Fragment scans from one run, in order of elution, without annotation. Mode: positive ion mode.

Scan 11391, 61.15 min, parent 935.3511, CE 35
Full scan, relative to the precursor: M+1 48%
strong (>30%): 271.1155 519.1963 520.1587 918.3484
medium (5-30%): 272.0493 433.0909 434.2316 521.1974 670.4396 688.3699

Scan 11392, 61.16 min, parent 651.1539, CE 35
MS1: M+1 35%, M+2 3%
strong (>30%): 271.0965 519.1381
medium (5-30%): 272.0885 520.2307 565.1511 619.3520
weak (<5%): 433.0517 633.3193

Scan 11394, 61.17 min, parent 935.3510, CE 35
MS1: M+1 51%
strong (>30%): 271.0867 519.2241
medium (5-30%): 433.2079 669.4214 687.3163 917.4109

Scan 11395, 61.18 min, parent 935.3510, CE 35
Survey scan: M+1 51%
strong (>30%): 271.1037 519.1902
medium (5-30%): 433.1555 520.1802 669.4149 917.3288
weak (<5%): 687.3033 918.4219

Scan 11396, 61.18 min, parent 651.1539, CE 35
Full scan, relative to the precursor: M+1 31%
strong (>30%): 271.1637 519.1349
medium (5-30%): 618.2451 619.3382
weak (<5%): 433.1030 565.1932

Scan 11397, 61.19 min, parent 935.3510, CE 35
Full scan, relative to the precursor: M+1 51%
strong (>30%): 271.0585 519.1714 520.1801 918.4282
medium (5-30%): 272.1549 433.2428 434.1763 521.2341 670.4534 919.4807

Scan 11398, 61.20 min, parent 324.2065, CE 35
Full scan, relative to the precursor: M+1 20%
strong (>30%): 268.1577

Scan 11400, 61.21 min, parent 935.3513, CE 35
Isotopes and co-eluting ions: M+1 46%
strong (>30%): 271.0216 519.2567
medium (5-30%): 433.1959 669.4779 687.3148 917.2905

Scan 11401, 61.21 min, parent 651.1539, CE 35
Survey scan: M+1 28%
strong (>30%): 271.0918 519.1276
medium (5-30%): 433.2186 618.3030 619.4045

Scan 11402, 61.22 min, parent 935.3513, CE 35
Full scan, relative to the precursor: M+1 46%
strong (>30%): 271.0843 519.1555
medium (5-30%): 520.1932 669.3679 687.3948 917.3653
weak (<5%): 433.1911

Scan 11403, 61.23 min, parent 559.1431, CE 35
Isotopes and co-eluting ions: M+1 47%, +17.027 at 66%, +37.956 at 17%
strong (>30%): 526.8517 541.3271
medium (5-30%): 379.1483 495.2332 501.5264 513.2725 515.4105 535.6885 540.3412 542.1878

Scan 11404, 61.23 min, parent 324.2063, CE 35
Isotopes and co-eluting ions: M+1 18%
strong (>30%): 268.1508

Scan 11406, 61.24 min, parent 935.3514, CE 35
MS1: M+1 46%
strong (>30%): 271.1387 519.1580
medium (5-30%): 433.2283 669.3762 687.4738 917.2983

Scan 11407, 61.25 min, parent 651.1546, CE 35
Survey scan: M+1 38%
strong (>30%): 271.1613 519.2549
medium (5-30%): 433.0621 565.1379 618.2391 619.2881
weak (<5%): 633.3822

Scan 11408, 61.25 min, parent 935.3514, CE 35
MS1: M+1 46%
strong (>30%): 271.0968 519.1953
medium (5-30%): 433.1658 520.1899 687.4333 917.3853
weak (<5%): 669.3677

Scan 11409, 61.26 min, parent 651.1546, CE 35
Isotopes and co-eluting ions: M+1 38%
strong (>30%): 271.0757 519.1617
medium (5-30%): 272.0886 433.0510 520.1813 565.0812 619.2230
weak (<5%): 633.2590

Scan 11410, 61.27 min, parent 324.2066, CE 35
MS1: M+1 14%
strong (>30%): 268.1923

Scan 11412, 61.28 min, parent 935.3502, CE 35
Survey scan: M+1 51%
strong (>30%): 271.1375 519.1605
medium (5-30%): 433.1252 669.3620 687.4385 917.4106

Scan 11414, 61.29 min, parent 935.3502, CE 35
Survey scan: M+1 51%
strong (>30%): 271.1057 519.1743
medium (5-30%): 433.2184 520.1819 669.3210 687.4622 917.3342

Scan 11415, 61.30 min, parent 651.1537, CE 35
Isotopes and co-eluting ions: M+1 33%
strong (>30%): 271.1109 519.2077
medium (5-30%): 272.1183 520.2739 565.1518 619.3680
weak (<5%): 433.1521 633.2961

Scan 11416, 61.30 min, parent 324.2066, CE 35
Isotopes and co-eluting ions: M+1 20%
strong (>30%): 268.1514

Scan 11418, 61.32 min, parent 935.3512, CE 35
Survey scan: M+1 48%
strong (>30%): 271.0556 519.1608
medium (5-30%): 433.2164 669.3543 687.4800 917.4637

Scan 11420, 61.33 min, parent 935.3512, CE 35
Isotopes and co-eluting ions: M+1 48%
strong (>30%): 271.0557 519.1937
medium (5-30%): 433.2151 520.2894 687.4144 917.3182
weak (<5%): 669.4049

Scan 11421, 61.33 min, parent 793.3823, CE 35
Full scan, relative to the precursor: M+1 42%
strong (>30%): 307.3815 317.1580 341.4146 359.2415 415.3538 433.3581 451.3088 469.3596 613.2548 775.3335

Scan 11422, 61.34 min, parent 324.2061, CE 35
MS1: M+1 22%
strong (>30%): 268.1703

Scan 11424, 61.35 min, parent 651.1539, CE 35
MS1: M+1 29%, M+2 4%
strong (>30%): 271.0715 519.1813
medium (5-30%): 433.2435 565.2171 618.2397
weak (<5%): 619.3787

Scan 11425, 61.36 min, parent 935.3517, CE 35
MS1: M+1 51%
strong (>30%): 271.0838 519.2012
medium (5-30%): 433.1913 669.4401 687.5263 917.3698
weak (<5%): 916.7349

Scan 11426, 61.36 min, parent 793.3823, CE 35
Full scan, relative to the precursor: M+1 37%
strong (>30%): 307.3690 349.1992 415.4069 433.2264 451.3834 469.2744 775.6070
medium (5-30%): 323.3347 391.3665 774.9177

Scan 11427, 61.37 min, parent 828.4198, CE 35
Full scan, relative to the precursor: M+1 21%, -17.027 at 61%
strong (>30%): 615.3116 800.8909
medium (5-30%): 324.8365 329.2061 425.3238 616.3150 617.5034 701.1640 780.4659 809.3292

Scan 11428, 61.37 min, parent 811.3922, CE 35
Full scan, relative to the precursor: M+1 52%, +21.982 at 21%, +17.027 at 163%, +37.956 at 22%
strong (>30%): 677.4424 731.3226 767.4860 792.8203 793.6397
medium (5-30%): 583.4356 648.3563 651.3243 759.3461 779.3007

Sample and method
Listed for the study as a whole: Petroselinum crispum, blank sample
Mass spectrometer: LTQ-FT (Thermo Fisher Scientific)
Sample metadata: cultivar: Paramount; treatment: cultivation shelf grown, 15N labeled; organism: Petroselinum crispum; tissue: shoot
Data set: LC-MS analysis of parsley
